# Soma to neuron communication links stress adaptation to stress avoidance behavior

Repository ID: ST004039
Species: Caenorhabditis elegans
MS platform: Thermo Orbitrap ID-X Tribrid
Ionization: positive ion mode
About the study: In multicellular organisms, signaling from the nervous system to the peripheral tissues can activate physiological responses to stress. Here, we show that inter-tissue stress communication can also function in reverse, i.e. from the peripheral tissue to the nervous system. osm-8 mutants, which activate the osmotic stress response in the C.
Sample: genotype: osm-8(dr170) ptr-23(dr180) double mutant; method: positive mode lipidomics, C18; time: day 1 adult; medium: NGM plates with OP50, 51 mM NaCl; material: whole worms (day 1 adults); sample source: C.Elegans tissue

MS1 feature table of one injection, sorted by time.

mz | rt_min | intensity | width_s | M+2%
433.477 | 11.75 | 8.9e5 | 8 | -
547.400 | 11.75 | 8.8e5 | 8 | -
616.588 | 11.75 | 7.7e5 | 9 | -
599.561 | 11.75 | 6.7e5 | 8 | -
671.594 | 11.75 | 3.8e5 | 6 | -
451.488 | 11.75 | 2.7e5 | 6 | -
892.654 | 11.75 | 2.2e5 | 9 | -
856.583 | 11.75 | 2.0e5 | 11 | -
770.570 | 11.77 | 1.1e6 | 9 | -
635.522 | 11.77 | 5.0e5 | 9 | -
700.645 | 11.77 | 3.2e5 | 8 | -
1409.118 | 11.77 | 1.8e5 | 6 | -
1443.110 | 11.77 | 1.5e5 | 8 | -
630.567 | 11.80 | 1.4e6 | 9 | 10
1366.147 | 11.80 | 9.1e5 | 8 | 34
441.467 | 11.80 | 5.6e5 | 9 | -
753.649 | 11.80 | 4.1e5 | 12 | -
732.555 | 11.80 | 3.4e5 | 9 | -
656.582 | 11.80 | 3.2e5 | 11 | -
1388.128 | 11.80 | 3.0e5 | 9 | 39
813.673 | 11.80 | 2.7e5 | 12 | -
405.446 | 11.80 | 2.2e5 | 9 | -
1499.176 | 11.82 | 4.6e5 | 11 | -
791.569 | 11.82 | 2.1e5 | 9 | -
753.658 | 11.85 | 1.0e6 | 11 | -
830.567 | 11.85 | 7.5e5 | 11 | -
753.671 | 11.85 | 4.3e5 | 9 | -
764.604 | 11.85 | 4.3e5 | 8 | -
840.718 | 11.85 | 3.2e5 | 11 | -
1140.907 | 11.85 | 2.8e5 | 6 | -
753.683 | 11.85 | 2.7e5 | 8 | -
854.734 | 11.85 | 1.8e5 | 12 | -
870.730 | 11.85 | 1.5e5 | 11 | -
866.638 | 11.87 | 4.4e5 | 14 | -
751.602 | 11.87 | 3.5e5 | 9 | -
1169.397 | 11.87 | 1.8e5 | 6 | -
680.525 | 11.90 | 5.8e5 | 9 | 16
1469.129 | 11.93 | 2.4e5 | 11 | 55
540.447 | 11.93 | 1.6e5 | 15 | -
819.588 | 11.93 | 1.5e5 | 11 | -
582.473 | 11.95 | 2.3e5 | 8 | -
630.510 | 11.95 | 1.6e5 | 9 | -
728.523 | 11.98 | 1.5e6 | 9 | 12
738.505 | 11.98 | 2.0e5 | 11 | -
1432.039 | 11.98 | 1.6e5 | 6 | -
810.551 | 12.00 | 4.0e5 | 9 | -
810.561 | 12.00 | 2.8e5 | 9 | -
745.557 | 12.00 | 1.6e5 | 8 | -
678.507 | 12.03 | 1.5e6 | 9 | 10
1488.101 | 12.03 | 3.4e5 | 9 | 52
1458.054 | 12.03 | 2.3e5 | 9 | 54
844.582 | 12.05 | 1.0e6 | 12 | 15
779.628 | 12.05 | 1.6e5 | 11 | -
880.654 | 12.08 | 1.0e6 | 11 | 18
1484.069 | 12.08 | 4.7e5 | 8 | 49
764.520 | 12.08 | 3.7e5 | 12 | -
1446.054 | 12.10 | 2.1e5 | 8 | 51
780.590 | 12.13 | 3.8e5 | 9 | -
1476.101 | 12.13 | 2.6e5 | 9 | -
766.539 | 12.15 | 3.9e5 | 11 | -
756.550 | 12.15 | 3.1e5 | 15 | -
731.607 | 12.15 | 2.8e5 | 8 | -
792.623 | 12.15 | 2.7e5 | 8 | -
524.504 | 12.15 | 2.0e5 | 8 | -
567.911 | 12.18 | 1.6e5 | 8 | -
406.244 | 12.20 | 4.8e5 | 14 | -
346.223 | 12.20 | 4.6e5 | 17 | -
364.233 | 12.20 | 3.5e5 | 14 | -
334.223 | 12.20 | 3.2e5 | 17 | -
413.266 | 12.20 | 2.6e5 | 12 | -
464.286 | 12.20 | 2.5e5 | 14 | -
360.238 | 12.20 | 2.5e5 | 15 | -
388.270 | 12.20 | 2.3e5 | 15 | -
348.238 | 12.20 | 1.9e5 | 20 | -
818.568 | 12.20 | 1.8e5 | 8 | -
782.569 | 12.20 | 1.8e5 | 9 | -
434.275 | 12.20 | 1.7e5 | 26 | -
290.196 | 12.20 | 1.7e5 | 14 | -
462.306 | 12.20 | 1.7e5 | 17 | -
596.541 | 12.20 | 1.6e5 | 6 | -
478.301 | 12.20 | 1.5e5 | 17 | -
406.280 | 12.20 | 1.5e5 | 18 | -
422.275 | 12.20 | 1.5e5 | 17 | -
1134.814 | 12.20 | 1.5e5 | 9 | -
436.342 | 12.23 | 6.2e5 | 12 | -
350.218 | 12.23 | 3.4e5 | 15 | -
390.249 | 12.23 | 3.3e5 | 24 | -
408.259 | 12.23 | 3.1e5 | 12 | -
448.291 | 12.23 | 3.1e5 | 14 | -
392.265 | 12.23 | 2.1e5 | 15 | -
352.233 | 12.23 | 2.1e5 | 11 | -
388.233 | 12.23 | 1.6e5 | 27 | -
446.311 | 12.23 | 1.5e5 | 12 | -
386.254 | 12.23 | 1.5e5 | 15 | -
438.270 | 12.23 | 1.4e5 | 17 | -
768.552 | 12.25 | 8.6e5 | 8 | -
804.623 | 12.25 | 5.1e5 | 9 | -
834.601 | 12.28 | 7.5e5 | 9 | -
755.542 | 12.28 | 5.7e5 | 9 | -
466.462 | 12.28 | 2.3e5 | 8 | -
738.504 | 12.28 | 2.2e5 | 9 | -
1462.085 | 12.28 | 1.7e5 | 8 | -
770.570 | 12.31 | 1.6e5 | 14 | -
1488.100 | 12.33 | 1.7e6 | 8 | 45
772.632 | 12.33 | 1.1e6 | 12 | -
783.576 | 12.33 | 6.3e5 | 12 | -
772.525 | 12.33 | 5.0e5 | 11 | -
1476.102 | 12.33 | 2.8e5 | 9 | 51
773.542 | 12.36 | 6.3e5 | 12 | -
773.625 | 12.36 | 5.2e5 | 11 | -
1169.365 | 12.36 | 3.6e5 | 11 | -
795.067 | 12.36 | 2.1e5 | 14 | -
859.689 | 12.38 | 3.8e5 | 14 | 19
873.706 | 12.38 | 2.0e5 | 15 | -
483.477 | 12.41 | 1.3e6 | 9 | -
668.619 | 12.41 | 9.3e5 | 12 | 11
772.622 | 12.41 | 5.7e5 | 12 | -
613.541 | 12.41 | 1.5e5 | 9 | -
405.446 | 12.41 | 1.4e5 | 8 | -
658.599 | 12.43 | 3.9e5 | 9 | -
810.543 | 12.43 | 2.5e5 | 15 | 28
635.522 | 12.43 | 2.0e5 | 8 | -
1407.100 | 12.43 | 1.7e5 | 8 | -
876.570 | 12.43 | 1.7e5 | 20 | -
889.701 | 12.43 | 1.6e5 | 20 | -
736.528 | 12.46 | 1.0e6 | 8 | 8
678.508 | 12.46 | 1.8e5 | 11 | -
786.644 | 12.48 | 2.7e5 | 8 | -
762.542 | 12.48 | 1.5e5 | 8 | -
656.525 | 12.51 | 6.6e5 | 15 | 11
792.554 | 12.51 | 6.3e5 | 11 | -
396.420 | 12.51 | 2.4e5 | 9 | -
842.638 | 12.56 | 1.8e5 | 9 | -
868.654 | 12.56 | 1.4e5 | 14 | -
734.570 | 12.58 | 1.5e6 | 9 | 11
788.520 | 12.58 | 7.2e5 | 11 | -
1000.564 | 12.58 | 3.9e5 | 12 | 35
806.606 | 12.61 | 1.6e6 | 9 | 17
711.567 | 12.61 | 6.2e5 | 11 | 8
1028.596 | 12.61 | 2.6e5 | 15 | 44
1041.591 | 12.61 | 1.9e5 | 14 | 39
759.635 | 12.63 | 3.8e5 | 9 | -
618.510 | 12.63 | 3.7e5 | 11 | -
731.607 | 12.63 | 3.5e5 | 9 | -
497.530 | 12.63 | 2.2e5 | 9 | -
781.617 | 12.63 | 1.8e5 | 8 | -
461.508 | 12.63 | 1.6e5 | 8 | -
822.560 | 12.66 | 1.7e5 | 9 | -
880.654 | 12.69 | 1.4e6 | 9 | 15
822.641 | 12.71 | 2.5e5 | 6 | -
822.550 | 12.71 | 2.5e5 | 8 | -
822.652 | 12.71 | 2.1e5 | 9 | -
704.523 | 12.74 | 1.5e6 | 12 | 10
763.633 | 12.76 | 2.6e5 | 11 | -
790.536 | 12.76 | 1.8e5 | 9 | -
780.554 | 12.79 | 1.6e6 | 9 | 20
848.616 | 12.81 | 1.9e5 | 11 | -
833.604 | 12.84 | 3.1e5 | 9 | -
816.622 | 12.84 | 2.2e5 | 9 | -
422.275 | 12.84 | 1.8e5 | 33 | -
832.583 | 12.86 | 3.9e5 | 9 | -
868.654 | 12.86 | 2.4e5 | 9 | -
724.528 | 12.86 | 2.4e5 | 9 | -
374.254 | 12.86 | 2.2e5 | 33 | -
807.588 | 12.86 | 1.4e5 | 11 | -
492.280 | 12.86 | 1.4e5 | 99 | -
692.523 | 12.89 | 1.7e6 | 11 | 13
752.520 | 12.89 | 4.5e5 | 11 | -
1460.070 | 12.89 | 3.1e5 | 8 | 56
413.266 | 12.89 | 3.1e5 | 32 | -
394.244 | 12.89 | 1.4e5 | 30 | -
436.342 | 12.91 | 8.0e5 | 32 | -
646.599 | 12.91 | 6.5e5 | 9 | -
497.530 | 12.91 | 5.9e5 | 9 | -
651.554 | 12.91 | 5.2e5 | 8 | -
448.291 | 12.91 | 3.4e5 | 35 | -
629.572 | 12.91 | 2.7e5 | 9 | -
461.508 | 12.91 | 2.7e5 | 9 | -
674.630 | 12.91 | 2.7e5 | 8 | -
352.233 | 12.91 | 2.6e5 | 29 | -
770.606 | 12.91 | 2.5e5 | 9 | -
388.270 | 12.91 | 2.3e5 | 35 | -
402.249 | 12.91 | 2.0e5 | 40 | -
418.280 | 12.91 | 1.9e5 | 38 | -
478.301 | 12.91 | 1.8e5 | 37 | -
378.249 | 12.91 | 1.6e5 | 35 | -
330.228 | 12.91 | 1.5e5 | 33 | -
466.301 | 12.91 | 1.5e5 | 29 | -
406.244 | 12.94 | 4.6e5 | 38 | -
346.223 | 12.94 | 4.5e5 | 38 | -
364.233 | 12.94 | 4.2e5 | 37 | -
420.259 | 12.94 | 4.2e5 | 37 | -
408.259 | 12.94 | 4.0e5 | 30 | -
390.249 | 12.94 | 3.7e5 | 38 | -
404.264 | 12.94 | 3.6e5 | 37 | -
350.218 | 12.94 | 3.5e5 | 32 | -
334.223 | 12.94 | 3.2e5 | 35 | -
302.196 | 12.94 | 2.7e5 | 40 | -
392.265 | 12.94 | 2.6e5 | 38 | -
464.286 | 12.94 | 2.5e5 | 33 | -
